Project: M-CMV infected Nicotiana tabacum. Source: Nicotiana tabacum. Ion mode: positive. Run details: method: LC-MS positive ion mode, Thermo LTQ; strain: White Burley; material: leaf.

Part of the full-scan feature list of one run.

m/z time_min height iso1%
265.2 2.42 1.1e4 -
260.1 2.42 1.0e4 -
385.3 2.42 8.8e3 -
389.5 2.43 2.7e4 38
351.2 2.43 9.9e3 -
276.2 2.43 9.0e3 -
430.3 2.43 8.5e3 -
370.2 2.45 8.7e3 -
151.1 2.45 4.5e4 -
374.1 2.45 2.9e4 21
172.1 2.45 1.7e4 -
112.1 2.45 9.7e3 -
309.4 2.46 2.4e4 -
263.2 2.46 9.9e3 -
125.0 2.46 9.3e3 -
272.3 2.47 2.1e4 -
310.3 2.47 2.0e4 -
359.2 2.47 1.5e4 -
189.1 2.47 1.3e4 -
355.0 2.48 2.0e4 -
604.2 2.48 1.9e4 -
372.1 2.48 1.6e4 -
262.3 2.48 2.7e4 -
416.3 2.48 1.4e4 -
334.3 2.48 1.3e4 -
214.2 2.48 1.3e4 -
330.3 2.48 1.3e4 -
403.2 2.48 9.3e3 -
496.4 2.49 1.9e4 -
497.4 2.49 1.5e4 34
246.1 2.49 1.0e4 -
685.2 2.49 9.3e3 -
118.1 2.50 3.2e4 -
295.0 2.51 5.1e4 -
584.3 2.51 1.5e4 -
224.1 2.51 1.3e4 -
274.2 2.51 8.5e3 -
297.1 2.51 8.5e3 -
405.4 2.51 1.8e4 -
162.1 2.51 1.5e4 -
392.1 2.52 3.0e4 -
387.0 2.52 9.7e3 -
249.1 2.52 8.6e3 -
227.1 2.53 3.0e4 -
218.1 2.53 1.3e4 -
258.2 2.53 1.3e4 -
276.1 2.53 1.2e4 -
426.1 2.53 1.1e4 -
324.8 2.53 1.1e4 -
300.2 2.54 4.8e4 -
370.1 2.54 2.5e4 -
90.1 2.54 1.9e4 -
372.1 2.54 1.7e4 -
355.1 2.54 1.7e4 -
281.2 2.54 1.6e4 -
371.2 2.54 1.4e4 -
356.2 2.54 1.3e4 -
285.2 2.54 1.2e4 -
413.3 2.54 1.8e4 33
314.3 2.54 8.9e3 -
433.3 2.55 1.3e4 -
177.1 2.55 8.9e3 -
277.2 2.55 8.8e3 -
578.8 2.55 8.5e3 41
540.4 2.55 8.4e3 -
668.2 2.56 1.6e4 -
400.4 2.56 9.5e3 -
312.2 2.57 1.9e4 -
637.8 2.57 1.0e4 27
323.9 2.57 9.3e3 -
85.0 2.57 2.3e4 -
232.1 2.57 2.2e4 -
363.3 2.58 2.4e4 -
405.6 2.58 1.3e4 -
226.1 2.58 1.1e4 -
157.1 2.59 2.3e4 -
92.1 2.59 1.3e4 -
725.5 2.60 2.2e4 39
174.1 2.60 2.1e4 -
428.2 2.60 9.0e3 -
252.2 2.61 1.5e4 -
270.4 2.61 9.3e3 -
219.2 2.61 3.7e4 -
370.1 2.61 3.1e4 -
354.9 2.61 2.3e4 -
484.0 2.61 2.1e4 -
306.3 2.61 1.6e4 -
365.2 2.61 1.3e4 -
220.2 2.61 1.2e4 -
237.1 2.61 9.6e3 -
251.3 2.61 9.4e3 -
257.2 2.61 8.8e3 -
179.1 2.62 3.0e4 -
221.2 2.62 2.1e4 -
143.1 2.62 2.0e4 -
725.1 2.62 1.5e4 -
195.1 2.63 3.3e4 -
225.1 2.63 2.8e4 -
462.3 2.63 9.1e3 -
193.2 2.63 1.9e4 -
545.1 2.63 1.4e4 31
576.8 2.63 1.0e4 -
455.3 2.63 9.4e3 -
358.4 2.64 4.1e4 -
337.1 2.64 3.7e4 -
300.0 2.64 3.5e4 -
284.1 2.64 2.8e4 -
305.2 2.64 1.8e4 -
427.1 2.64 1.7e4 -
338.1 2.64 1.7e4 -
336.2 2.64 1.4e4 -
426.2 2.64 1.2e4 -
429.2 2.64 1.1e4 -
412.1 2.64 1.1e4 -
468.8 2.64 1.0e4 -
356.0 2.64 1.0e4 -
190.2 2.65 5.1e4 -
574.1 2.65 2.5e4 -
374.5 2.65 1.9e4 -
435.2 2.65 1.8e4 -
289.3 2.65 1.8e4 -
259.2 2.65 1.7e4 -
389.2 2.65 1.5e4 -
437.5 2.65 1.3e4 -
428.2 2.65 1.1e4 -
357.3 2.65 9.6e3 -
375.1 2.65 4.9e4 -
376.1 2.65 4.0e4 22
353.1 2.65 3.0e4 37
434.2 2.65 3.0e4 -
352.1 2.65 2.1e4 -
381.3 2.65 1.9e4 -
316.2 2.65 1.8e4 -
575.0 2.65 1.6e4 -
271.1 2.65 1.3e4 -
577.4 2.65 1.3e4 -
589.4 2.65 1.2e4 -
258.0 2.66 3.0e4 -
590.3 2.66 1.9e4 -
596.9 2.66 1.8e4 -
423.3 2.66 1.6e4 -
501.4 2.66 1.2e4 -
615.1 2.66 1.0e4 -
635.5 2.66 1.0e4 -
575.9 2.66 1.0e4 -
520.3 2.66 9.2e3 -
609.1 2.67 4.7e4 -
110.1 2.67 3.1e4 -
422.3 2.67 3.1e4 -
216.2 2.67 2.8e4 -
385.5 2.67 2.6e4 -
433.3 2.67 1.6e4 -
642.4 2.67 1.2e4 -
461.5 2.67 1.2e4 -
648.3 2.67 1.1e4 -
867.4 2.67 1.1e4 -
468.0 2.67 1.1e4 -
459.2 2.67 1.0e4 -
319.1 2.67 9.8e3 -
320.2 2.67 8.7e3 -
499.2 2.67 5.1e4 -
150.1 2.67 4.8e4 -
333.1 2.67 4.7e4 -
605.5 2.67 4.4e4 -
628.3 2.67 3.9e4 39
834.3 2.67 3.6e4 -
413.1 2.67 2.9e4 30
215.2 2.67 2.2e4 -
613.2 2.67 2.0e4 29
333.8 2.67 1.9e4 -
726.0 2.67 1.7e4 26
257.2 2.67 1.5e4 -
621.3 2.67 1.5e4 -
627.3 2.67 1.5e4 -
458.3 2.67 1.4e4 -
611.2 2.67 1.2e4 -
594.1 2.67 1.1e4 -
626.0 2.67 1.0e4 -
515.0 2.67 1.0e4 -
514.1 2.67 1.0e4 -
620.6 2.67 9.8e3 -
618.7 2.67 9.6e3 -
603.3 2.67 8.7e3 -
622.2 2.68 3.3e4 -
456.6 2.68 2.3e4 -
453.6 2.68 1.7e4 45
499.8 2.68 1.6e4 -
245.1 2.68 1.5e4 -
452.6 2.68 1.5e4 -
567.4 2.68 1.1e4 -
598.1 2.68 1.1e4 -
696.1 2.68 1.0e4 55
568.5 2.68 9.0e3 -
302.2 2.69 2.2e4 -
713.7 2.69 2.1e4 52
316.0 2.69 1.6e4 -
386.3 2.69 1.4e4 -
318.1 2.69 1.1e4 -
485.1 2.69 1.1e4 -
346.4 2.69 1.0e4 -
460.5 2.69 9.8e3 -
380.0 2.69 9.4e3 -
315.0 2.69 8.4e3 -
357.5 2.69 4.5e4 -
484.1 2.69 1.9e4 -
290.0 2.69 1.8e4 -
266.2 2.69 1.6e4 -
713.4 2.69 1.4e4 -
402.2 2.69 8.8e3 -
174.1 2.70 2.9e4 -
407.3 2.70 2.3e4 -
702.3 2.70 1.8e4 -
129.1 2.71 1.9e4 -
447.4 2.71 1.3e4 -
80.2 2.71 1.2e4 -
707.5 2.71 9.9e3 46
177.2 2.71 8.7e3 -
448.3 2.72 9.8e3 -
465.3 2.72 1.8e4 28
324.2 2.72 1.1e4 -
866.8 2.72 1.1e4 -
403.3 2.72 1.1e4 -
125.0 2.72 1.0e4 -
321.0 2.73 4.3e4 -
640.7 2.73 2.1e4 -
157.1 2.73 2.0e4 -
378.4 2.73 1.7e4 41
405.6 2.73 1.0e4 -
309.2 2.73 9.2e3 -
377.4 2.74 2.6e4 -
210.1 2.74 1.8e4 -
457.4 2.75 2.1e4 -
303.5 2.75 2.1e4 -
721.5 2.75 1.5e4 -
92.1 2.75 8.7e3 -
468.3 2.75 2.2e4 -
427.6 2.75 2.2e4 -
445.4 2.75 1.8e4 -
441.4 2.75 1.7e4 -
442.3 2.75 9.1e3 -
488.2 2.76 1.8e4 -
498.2 2.76 1.7e4 -
490.4 2.76 1.6e4 -
284.1 2.76 1.4e4 -
386.2 2.76 1.4e4 -
339.3 2.76 1.3e4 -
422.3 2.76 1.2e4 -
283.2 2.76 1.2e4 -
311.3 2.76 1.1e4 -
446.3 2.76 9.5e3 -
296.1 2.76 9.5e3 -
397.4 2.76 9.5e3 -
455.4 2.76 9.4e3 -
853.9 2.77 3.8e4 19
154.1 2.77 3.2e4 -
274.1 2.77 2.7e4 -
654.0 2.77 2.5e4 -
653.1 2.77 2.4e4 -
486.1 2.77 2.3e4 50
638.2 2.77 2.2e4 41
387.1 2.77 2.0e4 -
384.0 2.77 2.0e4 -
341.4 2.77 1.7e4 -
677.1 2.77 1.5e4 -
230.2 2.77 1.4e4 -
389.3 2.77 1.4e4 -
373.3 2.77 1.1e4 -
275.2 2.77 1.1e4 -
439.3 2.77 1.0e4 -
326.2 2.77 1.0e4 -
156.1 2.77 9.9e3 -
395.2 2.77 8.8e3 -
561.3 2.77 4.6e4 30
508.1 2.77 4.5e4 19
231.1 2.77 3.6e4 -
583.1 2.77 3.3e4 39
651.1 2.77 3.0e4 41
655.5 2.77 2.4e4 -
233.1 2.77 2.3e4 -
351.0 2.77 2.2e4 -
510.4 2.77 1.9e4 -
657.1 2.77 1.8e4 43
469.1 2.77 1.6e4 -
737.9 2.77 1.5e4 52
340.3 2.77 1.4e4 -
274.6 2.77 1.4e4 -
416.1 2.77 1.2e4 -
408.4 2.77 1.2e4 -
438.3 2.77 1.1e4 -
286.0 2.77 1.1e4 -
498.9 2.77 9.6e3 -
495.2 2.77 9.5e3 -
471.2 2.77 9.0e3 -
231.8 2.78 4.1e4 -
578.5 2.78 1.7e4 -
244.1 2.78 1.6e4 -
673.2 2.78 1.6e4 -
590.2 2.78 1.1e4 -
536.2 2.78 1.1e4 -
500.2 2.78 9.3e3 -
519.0 2.78 8.6e3 -
502.1 2.78 8.6e3 -
419.3 2.79 2.4e4 41
334.2 2.79 1.3e4 -
464.2 2.79 1.3e4 -
228.1 2.79 1.2e4 -
168.1 2.80 4.7e4 -
194.1 2.80 3.1e4 -
437.3 2.80 2.7e4 -
282.1 2.80 2.1e4 -
236.2 2.80 1.8e4 -
374.2 2.80 1.8e4 -
440.2 2.80 1.4e4 -
337.1 2.80 1.2e4 -
570.0 2.81 1.4e4 -
245.2 2.81 1.3e4 -
434.3 2.81 1.2e4 -
253.2 2.81 1.1e4 -
358.3 2.81 4.3e4 22
353.1 2.81 2.7e4 -
423.4 2.81 1.3e4 -
429.3 2.81 1.2e4 -
273.2 2.81 1.1e4 -
314.1 2.81 1.0e4 -
522.5 2.81 1.0e4 -
174.1 2.82 2.4e4 -
175.1 2.82 2.0e4 -
424.1 2.82 1.5e4 -
313.5 2.83 2.6e4 -
375.3 2.83 1.6e4 -
213.1 2.83 1.4e4 -
309.3 2.83 1.1e4 -
295.8 2.83 9.9e3 -
312.2 2.84 4.6e4 -
340.3 2.84 4.5e4 -
271.2 2.84 2.7e4 -
339.3 2.84 2.4e4 -
341.3 2.84 1.9e4 -
317.2 2.84 1.8e4 -
398.2 2.85 2.4e4 30
265.4 2.85 9.8e3 -
403.2 2.85 9.1e3 -
257.2 2.85 4.6e4 -
348.1 2.85 9.0e3 -
425.3 2.86 4.9e4 24
195.2 2.86 3.6e4 -
219.2 2.86 2.2e4 -
251.3 2.86 1.2e4 -
297.1 2.86 1.2e4 -
416.3 2.87 2.7e4 -
782.4 2.87 1.2e4 -
256.3 2.87 1.0e4 -
367.3 2.87 8.7e3 -
563.1 2.88 2.7e4 -
356.1 2.88 2.2e4 30
339.2 2.88 1.8e4 -
361.2 2.88 1.5e4 -
355.3 2.88 1.1e4 -
562.2 2.88 1.1e4 -
315.4 2.88 1.0e4 -
337.1 2.89 1.2e4 -
373.3 2.89 1.2e4 -
178.1 2.89 1.2e4 -
388.3 2.90 4.5e4 29
390.3 2.90 2.2e4 -
286.3 2.90 1.6e4 -
523.1 2.90 9.3e3 -
705.4 2.90 4.8e4 36
222.1 2.90 3.0e4 -
331.2 2.90 1.3e4 -
326.2 2.90 1.3e4 -
699.5 2.90 1.2e4 -
311.4 2.90 1.1e4 -
229.2 2.90 9.8e3 -
166.1 2.91 3.3e4 -
317.3 2.91 2.3e4 -
270.3 2.91 1.4e4 -
232.1 2.91 1.2e4 -
248.2 2.91 1.2e4 -
226.2 2.91 1.1e4 -
505.4 2.91 9.9e3 -
506.2 2.92 3.0e4 -
218.2 2.92 2.4e4 -
276.1 2.92 1.5e4 -
239.2 2.92 1.1e4 -
579.2 2.92 1.1e4 -
462.6 2.92 8.8e3 -
440.2 2.93 1.8e4 -
179.3 2.93 1.5e4 -
260.2 2.93 9.9e3 -
405.6 2.93 1.9e4 -
240.1 2.93 1.8e4 -
445.3 2.94 3.9e4 29
423.2 2.94 2.9e4 27
105.9 2.94 2.7e4 -
368.2 2.94 1.4e4 -
212.2 2.95 1.9e4 -
404.1 2.96 2.6e4 -
360.1 2.96 2.0e4 40
295.1 2.96 1.3e4 -
